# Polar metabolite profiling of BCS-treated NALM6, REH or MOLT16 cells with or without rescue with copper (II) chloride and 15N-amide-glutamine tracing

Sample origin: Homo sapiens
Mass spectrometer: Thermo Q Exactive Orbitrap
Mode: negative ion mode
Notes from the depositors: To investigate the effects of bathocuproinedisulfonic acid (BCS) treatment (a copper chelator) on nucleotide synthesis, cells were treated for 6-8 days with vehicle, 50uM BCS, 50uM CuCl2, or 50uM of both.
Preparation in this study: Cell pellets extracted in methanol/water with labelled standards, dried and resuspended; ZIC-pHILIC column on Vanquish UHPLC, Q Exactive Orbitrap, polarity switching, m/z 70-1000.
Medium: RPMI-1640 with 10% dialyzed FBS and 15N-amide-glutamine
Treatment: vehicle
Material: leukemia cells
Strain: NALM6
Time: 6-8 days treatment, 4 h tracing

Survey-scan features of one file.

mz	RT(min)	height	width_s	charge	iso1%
112.014	12.38	1.3e5	35	-	-
163.026	12.41	2.2e6	17	1	6
310.989	12.41	5.1e5	14	-	-
262.057	12.41	1.6e5	15	-	-
309.993	12.41	1.4e5	14	-	-
604.072	12.43	1.4e5	12	1	17
607.063	12.43	3.0e5	14	1	25
191.013	12.43	1.4e5	18	-	-
73.030	12.43	1.3e5	41	-	-
426.071	12.46	4.4e5	17	-	-
388.967	12.46	2.3e5	16	1	13
112.990	12.46	1.8e5	18	-	-
306.986	12.48	1.6e6	3	1	12
257.982	12.48	1.4e6	3	1	12
364.992	12.48	7.1e5	3	1	15
333.047	12.51	1.8e5	26	-	-
219.015	12.51	1.6e5	17	-	-
251.470	12.53	4.4e5	12	-	-
251.969	12.53	4.3e5	17	-	-
449.058	12.53	1.7e5	16	-	-
506.945	12.53	1.4e5	15	1	52
421.064	12.55	2.6e5	17	-	-
483.973	12.56	1.9e6	14	1	11
481.978	12.56	1.1e6	14	-	-
482.976	12.56	1.0e6	15	-	-
198.987	12.56	3.6e5	20	-	-
504.946	12.56	2.6e5	17	-	-
404.006	12.56	2.0e5	14	1	17
201.042	12.56	1.9e5	17	-	-
274.058	12.56	1.5e5	17	-	-
402.012	12.56	1.3e5	21	-	-
505.942	12.58	5.5e5	16	-	-
382.064	12.58	2.9e5	14	-	-
503.947	12.58	2.2e5	18	-	-
252.468	12.58	8.8e5	18	2	31
110.993	12.61	1.4e6	8	-	-
363.038	12.61	8.5e5	18	1	13
151.995	12.61	4.9e5	6	-	-
247.010	12.61	4.4e5	13	-	-
253.466	12.61	1.5e5	11	-	-
381.049	12.63	2.4e6	14	1	13
362.042	12.63	2.3e5	15	-	-
135.032	12.63	1.7e6	44	-	-
147.032	12.63	1.4e6	87	-	-
197.977	12.63	1.1e6	18	-	-
380.053	12.63	5.9e5	12	-	-
246.026	12.63	1.4e5	9	-	-
360.058	12.65	1.9e5	14	1	22
304.079	12.66	8.5e5	11	1	9
359.026	12.66	2.3e5	19	1	21
184.026	12.66	2.3e5	17	-	-
305.076	12.66	1.9e5	9	-	-
199.000	12.66	1.4e5	8	-	-
431.048	12.66	1.4e5	21	-	-
390.069	12.68	1.5e5	17	-	-
197.915	12.68	8.3e5	12	-	-
121.031	12.68	4.5e5	469	-	-
337.042	12.68	3.7e5	18	-	-
143.109	12.68	3.5e5	463	-	-
153.991	12.68	3.2e5	8	-	-
458.904	12.68	2.9e5	20	-	-
140.037	12.68	2.8e5	17	-	-
153.947	12.68	2.3e5	15	-	-
166.016	12.68	2.3e5	17	-	-
199.171	12.68	2.2e5	92	-	-
330.047	12.68	2.1e5	14	-	-
291.036	12.68	1.8e5	20	-	-
229.977	12.68	1.7e5	26	-	-
93.035	12.68	1.6e5	453	-	-
275.014	12.68	1.4e5	157	-	-
286.069	12.70	2.4e5	11	1	19
197.980	12.71	1.6e6	14	-	-
108.005	12.71	1.4e6	9	1	11
125.004	12.71	7.5e5	17	-	-
319.031	12.71	6.3e5	16	-	-
108.994	12.71	5.3e5	17	-	-
293.177	12.71	4.0e5	453	-	-
125.008	12.71	2.8e5	14	-	-
200.995	12.71	2.3e5	15	-	-
214.986	12.71	2.0e5	23	-	-
167.990	12.71	1.7e5	15	-	-
336.066	12.71	1.6e5	17	-	-
155.978	12.71	1.6e5	12	-	-
351.058	12.71	1.5e5	21	-	-
398.058	12.71	1.4e5	4	-	-
169.016	12.71	1.2e5	27	-	-
151.995	12.73	1.0e6	9	-	-
124.996	12.73	8.9e5	18	-	-
107.993	12.73	6.3e5	17	-	-
154.986	12.73	4.8e5	11	-	-
139.995	12.73	3.0e5	14	-	-
166.056	12.73	2.8e5	389	-	-
171.141	12.73	1.9e5	453	-	-
639.940	12.73	1.4e5	9	-	-
177.031	12.73	1.3e5	11	-	-
197.995	12.76	1.8e6	17	-	-
173.010	12.76	1.2e6	17	-	-
219.969	12.76	1.0e6	18	1	9
136.996	12.76	9.8e5	15	-	-
135.988	12.76	8.9e5	17	-	-
138.988	12.76	7.8e5	17	-	-
418.963	12.76	6.8e5	14	1	22
154.004	12.76	4.7e5	17	-	-
154.998	12.76	3.8e5	17	-	-
259.961	12.76	2.5e5	18	-	-
123.988	12.76	2.2e5	17	-	-
256.237	12.76	2.0e5	7	-	-
153.988	12.76	1.7e5	6	-	-
215.978	12.76	1.6e5	17	-	-
235.943	12.76	1.5e5	18	-	-
367.052	12.76	1.4e5	6	-	-
96.009	12.76	1.3e5	27	-	-
201.982	12.76	1.2e5	15	-	-
440.945	12.78	1.3e5	15	1	14
138.021	12.78	1.1e6	258	-	-
168.985	12.78	8.2e5	17	-	-
197.911	12.78	8.0e5	8	-	-
98.490	12.78	6.0e5	18	-	-
198.000	12.78	5.1e5	17	-	-
123.996	12.78	2.6e5	15	-	-
154.995	12.78	2.4e5	17	-	-
339.057	12.78	2.1e5	16	1	7
164.019	12.78	2.0e5	18	-	-
94.996	12.78	1.8e5	12	-	-
287.041	12.78	1.6e5	14	-	-
462.062	12.78	1.4e5	18	-	-
257.031	12.80	1.2e5	12	-	-
125.996	12.81	4.8e5	17	-	-
226.019	12.81	2.4e5	32	-	-
124.988	12.81	2.2e5	14	-	-
372.058	12.81	1.7e5	14	1	26
71.014	12.81	1.7e5	208	-	-
422.088	12.81	1.6e5	12	1	10
126.988	12.81	1.3e5	20	-	-
461.058	12.83	8.9e5	15	-	-
172.027	12.83	6.9e5	41	-	-
108.001	12.83	4.9e5	18	-	-
378.049	12.83	3.0e5	20	-	-
251.042	12.83	2.0e5	15	-	-
233.031	12.83	1.7e5	12	-	-
217.019	12.83	1.5e5	35	-	-
154.009	12.83	1.5e5	8	-	-
197.969	12.86	1.7e5	6	-	-
73.030	12.86	1.2e5	87	-	-
451.074	12.86	1.2e5	39	-	-
337.960	12.89	2.8e5	11	-	-
349.042	12.89	2.6e5	15	1	17
259.046	12.89	1.6e5	32	-	-
286.920	12.89	1.5e5	57	-	-
201.041	12.89	1.5e5	12	-	-
122.026	12.89	1.4e5	144	-	-
154.007	12.89	1.2e5	8	-	-
185.988	12.89	1.2e5	9	-	-
131.000	12.91	1.7e5	23	-	-
236.998	12.91	1.6e5	23	-	-
304.032	12.91	1.2e5	12	-	-
257.982	12.94	8.0e5	3	1	16
397.964	12.94	1.4e5	3	-	-
293.015	12.94	1.4e5	3	-	-
307.989	12.94	1.4e5	5	-	-
509.079	12.96	1.4e5	20	-	-
179.058	12.96	1.3e5	47	-	-
134.995	13.01	2.5e5	20	-	-
238.968	13.01	1.6e5	21	-	-
117.988	13.04	8.1e5	11	-	-
427.054	13.04	6.8e5	26	1	17
426.058	13.04	2.0e5	26	-	-
256.956	13.06	1.4e6	18	1	7
138.966	13.06	5.8e5	23	-	-
116.951	13.06	1.3e5	18	-	-
221.031	13.06	1.3e5	15	-	-
87.009	13.09	6.3e5	58	-	-
116.980	13.09	2.0e5	15	-	-
116.988	13.09	1.5e5	14	-	-
78.959	13.11	1.3e5	11	-	-
278.937	13.11	1.2e5	21	-	-
337.042	13.14	7.8e5	16	1	13
276.984	13.14	1.3e5	14	1	17
96.970	13.16	6.2e5	199	-	-
116.981	13.16	1.8e5	11	-	-
178.959	13.16	1.8e5	26	-	-
116.001	13.16	1.6e5	45	-	-
271.473	13.19	2.4e5	17	2	28
523.978	13.19	2.1e5	18	-	-
388.945	13.19	1.7e5	78	1	4
580.026	13.21	1.9e5	14	1	28
547.947	13.21	2.6e5	19	-	-
116.989	13.21	1.7e5	11	-	-
524.976	13.23	1.7e6	17	1	14
543.953	13.23	5.7e5	17	1	29
521.985	13.24	9.3e5	17	1	16
548.944	13.24	1.9e5	18	-	-
445.009	13.24	1.5e5	21	-	-
546.944	13.26	1.0e6	18	-	-
272.969	13.27	4.9e5	17	2	22
312.037	13.27	2.5e5	16	1	13
141.021	13.29	4.1e5	21	-	-
219.016	13.32	5.8e5	15	1	7
345.058	13.32	4.1e5	14	1	14
315.995	13.32	2.2e5	14	-	-
